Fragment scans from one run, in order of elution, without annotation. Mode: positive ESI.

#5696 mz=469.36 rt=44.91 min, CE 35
Product m/z  rel. int.
202.99  265
235.20  999
284.99  352
287.25  247
288.28  218
309.21  965
380.19  275
382.36  329
386.70  220
420.84  237
423.02  242
425.19  326
426.11  450
427.19  231
428.36  239
433.00  273
443.04  304
450.02  453
451.31  614
452.26  271
453.08  484
458.90  350

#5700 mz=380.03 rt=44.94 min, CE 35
Product m/z  rel. int.
309.93  146
310.94  401
311.96  999
313.01  96

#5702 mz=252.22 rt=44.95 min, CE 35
Product m/z  rel. int.
175.16  57
207.09  999
208.06  91
230.15  139

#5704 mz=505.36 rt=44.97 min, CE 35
Product m/z  rel. int.
244.19  279
261.12  71
271.27  388
285.02  229
324.09  57
342.15  999
343.15  184
388.22  57
406.20  96
458.99  168
482.07  59
486.19  51
487.32  78

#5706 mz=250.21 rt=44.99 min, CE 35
Product m/z  rel. int.
101.08  63
115.01  333
117.09  120
172.99  999
173.97  115
174.94  69
230.96  51

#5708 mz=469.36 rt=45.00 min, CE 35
Product m/z  rel. int.
203.12  233
235.07  851
259.11  380
287.22  199
288.10  268
297.26  197
306.28  166
309.15  999
363.93  214
368.42  212
386.57  198
423.02  202
424.92  433
426.32  184
427.10  178
439.42  194
443.31  589
450.12  229
451.19  557
452.14  504
458.46  225
459.54  288

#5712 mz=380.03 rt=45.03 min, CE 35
Product m/z  rel. int.
309.92  224
310.95  449
311.93  999
312.91  130

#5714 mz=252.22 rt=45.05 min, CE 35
Product m/z  rel. int.
175.11  51
207.03  999
208.03  75

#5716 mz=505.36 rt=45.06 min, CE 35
Product m/z  rel. int.
244.18  244
245.11  56
271.14  426
284.98  207
342.18  999
343.21  164
388.30  62
406.18  145
407.34  53
458.88  154
459.90  50
482.17  176
486.07  101
487.05  124
488.10  60
495.00  79

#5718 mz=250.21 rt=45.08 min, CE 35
Product m/z  rel. int.
114.96  371
117.04  133
173.02  999
174.01  143
174.95  106
230.88  56

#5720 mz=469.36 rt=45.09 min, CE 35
Product m/z  rel. int.
203.15  169
235.18  781
259.12  254
288.47  178
294.39  148
306.15  157
309.27  999
349.01  137
380.18  143
381.97  242
421.19  149
423.28  163
425.21  380
427.12  172
428.82  182
443.32  356
449.94  381
451.10  304
452.05  135
452.91  130
456.04  142
458.97  169

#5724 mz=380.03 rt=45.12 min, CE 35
Product m/z  rel. int.
309.92  239
310.95  395
311.91  999
313.03  131

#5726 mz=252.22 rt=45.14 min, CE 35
Product m/z  rel. int.
175.10  51
207.08  999
208.15  92

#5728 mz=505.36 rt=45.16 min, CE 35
Product m/z  rel. int.
244.22  306
271.14  999
285.12  462
329.17  114
330.93  89
342.20  709
343.16  191
406.08  125
407.14  209
417.22  98
446.91  83
459.10  397
460.17  143
468.88  94
469.76  84
473.08  93
482.02  336
482.83  127
485.22  102
486.16  248
487.21  364
494.93  86

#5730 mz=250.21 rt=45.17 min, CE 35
Product m/z  rel. int.
101.10  51
114.96  308
116.97  109
172.99  999
174.00  112
175.01  59

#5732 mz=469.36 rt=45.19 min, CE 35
Product m/z  rel. int.
203.01  180
235.17  999
259.23  268
297.18  114
309.28  650
380.41  155
381.24  112
382.34  133
423.56  226
425.03  545
425.94  166
426.86  215
429.06  116
443.33  294
447.53  132
449.50  178
450.19  248
451.07  358
452.04  111
453.08  156
459.63  182
460.28  115

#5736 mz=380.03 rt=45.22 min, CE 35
Product m/z  rel. int.
309.99  235
311.01  430
311.98  999
313.07  119

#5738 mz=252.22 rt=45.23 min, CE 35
Product m/z  rel. int.
175.08  46
207.06  999
208.20  74

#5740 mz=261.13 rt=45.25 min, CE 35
Product m/z  rel. int.
85.15  49
97.98  983
99.10  54
122.22  42
126.17  118
140.07  81
144.21  75
162.06  71
204.26  82
205.20  45
214.12  68
215.06  118
218.95  64
219.87  47
221.06  62
241.25  71
242.13  203
243.05  74
244.05  201
251.15  53
252.22  62
261.22  999

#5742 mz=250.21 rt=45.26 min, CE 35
Product m/z  rel. int.
101.00  61
115.01  321
117.11  113
172.97  999
174.02  103
174.96  59
230.97  51

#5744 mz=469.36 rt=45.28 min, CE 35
Product m/z  rel. int.
203.10  209
235.26  999
259.19  297
291.31  102
309.21  933
381.37  124
386.68  163
387.63  117
422.11  112
423.11  111
425.22  279
426.29  109
427.92  113
432.32  116
437.98  120
443.29  557
449.32  136
450.21  227
451.35  442
452.25  145
453.30  182
458.72  166

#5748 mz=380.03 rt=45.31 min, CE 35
Product m/z  rel. int.
309.93  243
310.92  423
311.93  999
312.95  133

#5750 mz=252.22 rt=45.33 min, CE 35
Product m/z  rel. int.
175.00  53
207.01  999
208.05  91

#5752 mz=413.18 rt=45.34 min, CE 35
Product m/z  rel. int.
251.11  999
252.17  118
343.94  43

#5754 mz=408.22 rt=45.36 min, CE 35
Product m/z  rel. int.
211.01  272
228.91  999

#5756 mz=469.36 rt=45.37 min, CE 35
Product m/z  rel. int.
203.14  221
235.28  678
259.15  323
291.31  85
297.15  93
309.17  999
380.58  89
382.18  85
387.06  80
406.52  79
413.15  168
415.04  88
425.25  167
427.24  101
433.16  110
439.34  85
443.32  275
449.96  106
451.09  231
452.14  122
453.41  155
456.11  99

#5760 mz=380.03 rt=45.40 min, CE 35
Product m/z  rel. int.
309.99  171
311.01  432
311.97  999
312.93  119

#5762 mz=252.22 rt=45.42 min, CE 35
Product m/z  rel. int.
175.01  83
207.06  999
208.09  101

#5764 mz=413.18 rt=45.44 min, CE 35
Product m/z  rel. int.
251.11  999
252.19  117
343.82  44

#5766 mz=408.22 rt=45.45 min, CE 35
Product m/z  rel. int.
211.04  282
228.94  999

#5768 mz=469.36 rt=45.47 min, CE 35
Product m/z  rel. int.
203.18  279
235.21  791
259.13  523
291.00  143
297.01  117
308.59  150
309.22  999
379.41  180
381.69  119
387.39  156
388.35  125
423.11  176
425.13  151
426.11  157
427.10  159
433.12  172
443.23  611
450.12  440
451.13  474
452.29  287
453.10  353
458.72  159

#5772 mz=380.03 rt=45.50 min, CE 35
Product m/z  rel. int.
309.99  247
311.11  552
311.98  999
312.97  122

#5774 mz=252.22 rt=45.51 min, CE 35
Product m/z  rel. int.
175.13  64
207.05  999
208.18  93
244.15  72

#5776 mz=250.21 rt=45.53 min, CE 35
Product m/z  rel. int.
101.00  54
115.04  305
117.06  127
173.03  999
174.05  92
174.93  75
231.02  53

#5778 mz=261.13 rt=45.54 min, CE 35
Product m/z  rel. int.
98.03  713
99.06  108
118.10  33
126.09  68
140.02  42
162.05  31
185.62  44
204.24  71
215.16  33
216.46  85
218.26  45
218.99  177
220.90  133
225.32  46
237.72  81
241.41  75
242.08  288
242.97  103
243.57  79
244.20  51
252.22  151
261.09  999

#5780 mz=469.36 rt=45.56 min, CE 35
Product m/z  rel. int.
203.23  212
235.13  723
259.19  358
297.11  194
299.86  184
309.26  999
323.06  186
341.01  236
380.68  791
381.78  384
422.10  249
423.31  180
426.06  189
432.06  183
433.09  394
442.62  245
443.43  350
450.36  234
451.10  343
452.35  351
453.08  278
458.84  454

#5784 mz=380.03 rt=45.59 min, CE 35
Product m/z  rel. int.
309.99  146
311.03  428
311.99  999
313.10  118

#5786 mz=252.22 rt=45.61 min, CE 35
Product m/z  rel. int.
175.27  50
207.09  999
208.18  102

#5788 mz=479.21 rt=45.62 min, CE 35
Product m/z  rel. int.
285.25  63
435.24  41
437.99  999
439.02  130
455.48  148
460.44  43
461.25  280

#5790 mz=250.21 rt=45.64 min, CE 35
Product m/z  rel. int.
101.16  40
114.94  330
117.00  96
173.01  999
174.13  98
175.05  72
230.89  50

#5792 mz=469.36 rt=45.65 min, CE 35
Product m/z  rel. int.
203.15  199
235.14  999
259.21  309
297.31  112
309.21  879
340.94  154
379.16  114
386.97  119
423.27  157
425.07  259
426.15  136
427.09  109
428.08  142
432.26  119
433.03  241
443.28  222
448.20  103
449.75  165
451.08  360
452.32  185
453.36  120
459.07  216

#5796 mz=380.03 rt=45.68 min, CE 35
Product m/z  rel. int.
309.99  245
311.01  383
311.99  999
313.05  102

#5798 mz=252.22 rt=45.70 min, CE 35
Product m/z  rel. int.
174.12  41
175.11  67
207.07  999
208.17  110

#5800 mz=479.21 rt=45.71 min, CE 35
Product m/z  rel. int.
285.19  83
437.99  999
438.94  154
455.57  161
460.45  54
461.21  423

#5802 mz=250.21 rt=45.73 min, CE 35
Product m/z  rel. int.
101.12  54
114.98  338
117.03  107
173.00  999
174.04  95
175.10  69
231.00  73

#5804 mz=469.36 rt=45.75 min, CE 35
Product m/z  rel. int.
235.27  999
259.21  177
309.26  703
379.99  121
380.89  212
381.94  263
389.33  156
404.09  107
405.01  107
415.34  139
422.15  131
423.08  193
424.35  159
425.19  211
433.32  125
437.67  111
443.12  259
449.60  138
450.58  190
451.30  390
452.15  276
458.69  155

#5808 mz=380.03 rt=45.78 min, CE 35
Product m/z  rel. int.
309.95  248
311.00  442
311.95  999
312.95  122

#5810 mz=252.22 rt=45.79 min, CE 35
Product m/z  rel. int.
175.11  44
207.10  999
208.16  92

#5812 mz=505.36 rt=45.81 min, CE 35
Product m/z  rel. int.
214.35  122
244.18  661
261.11  110
271.29  510
342.14  999
343.21  258
376.34  103
383.13  79
406.31  311
407.30  98
423.26  77
424.14  89
438.14  80
458.11  103
459.08  209
460.01  111
461.80  132
473.06  89
482.31  81
486.13  275
487.09  266
488.17  141

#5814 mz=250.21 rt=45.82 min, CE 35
Product m/z  rel. int.
100.97  71
114.96  305
116.97  131
172.98  999
174.00  123
175.10  88
230.93  62

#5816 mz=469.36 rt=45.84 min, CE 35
Product m/z  rel. int.
235.21  999
291.07  117
299.67  144
309.23  514
312.27  124
380.40  271
381.33  238
382.17  138
386.91  139
413.11  133
423.10  243
424.26  219
425.08  590
426.28  283
432.08  137
443.40  301
449.91  365
451.26  492
452.32  233
458.40  211
459.30  201
460.30  137

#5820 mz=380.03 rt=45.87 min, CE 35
Product m/z  rel. int.
309.96  172
310.96  428
311.94  999
313.11  109

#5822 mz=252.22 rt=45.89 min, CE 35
Product m/z  rel. int.
174.23  41
175.09  55
207.05  999
208.14  61

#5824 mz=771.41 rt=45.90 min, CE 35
Product m/z  rel. int.
293.15  65
311.17  137
329.24  255
406.76  58
424.85  277
522.70  54
541.19  107
559.01  153
576.23  57
576.93  116
613.35  61
649.15  92
650.39  65
716.97  157
733.79  79
734.82  806
737.48  56
738.26  243
739.20  81
751.53  133
752.21  100
752.94  999

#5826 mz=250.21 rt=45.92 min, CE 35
Product m/z  rel. int.
100.97  48
114.95  313
117.04  122
173.04  999
174.10  116
174.97  61
231.01  53

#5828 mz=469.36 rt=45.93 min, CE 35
Product m/z  rel. int.
203.21  168
235.33  999
309.26  484
337.21  190
357.23  177
381.05  174
415.40  122
422.18  156
423.12  124
423.99  145
425.18  763
426.20  179
427.15  196
432.43  135
433.31  223
438.28  117
443.43  318
450.04  308
451.05  457
452.06  410
453.28  151
458.87  321

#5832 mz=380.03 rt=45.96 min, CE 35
Product m/z  rel. int.
309.99  159
310.95  412
311.97  999
313.00  114

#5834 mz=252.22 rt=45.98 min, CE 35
Product m/z  rel. int.
175.06  68
207.09  999
208.08  85

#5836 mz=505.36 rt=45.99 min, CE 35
Product m/z  rel. int.
226.09  69
244.28  999
261.01  189
262.10  75
271.21  199
285.15  122
342.13  825
343.24  162
388.12  272
406.26  383
407.29  160
459.09  337
460.10  114
462.52  88
469.29  82
476.50  82
482.29  262
485.98  236
487.12  282
488.06  90
489.31  201
495.29  72

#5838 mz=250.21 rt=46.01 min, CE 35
Product m/z  rel. int.
101.01  50
114.98  294
117.08  103
173.00  999
174.05  100
175.00  75
230.95  58

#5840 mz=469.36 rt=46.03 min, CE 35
Product m/z  rel. int.
235.24  751
309.16  145
323.22  325
324.16  155
337.18  258
340.98  999
342.15  205
379.79  190
407.32  138
425.14  404
427.80  171
433.15  146
434.16  147
443.31  221
446.02  137
450.07  231
451.09  432
452.33  330
453.25  144
456.60  133
458.91  393
459.69  196

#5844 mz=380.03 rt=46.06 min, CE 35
Product m/z  rel. int.
309.98  195
310.96  419
311.91  999
312.93  117

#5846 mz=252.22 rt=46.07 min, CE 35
Product m/z  rel. int.
175.12  77
207.07  999
208.13  77

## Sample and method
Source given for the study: Lotus japonicus
Mass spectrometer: LTQ-FT (Thermo Fisher Scientific)
This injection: ecotype: B-129; tissue: leaf; organism: Lotus japonicus
Dataset: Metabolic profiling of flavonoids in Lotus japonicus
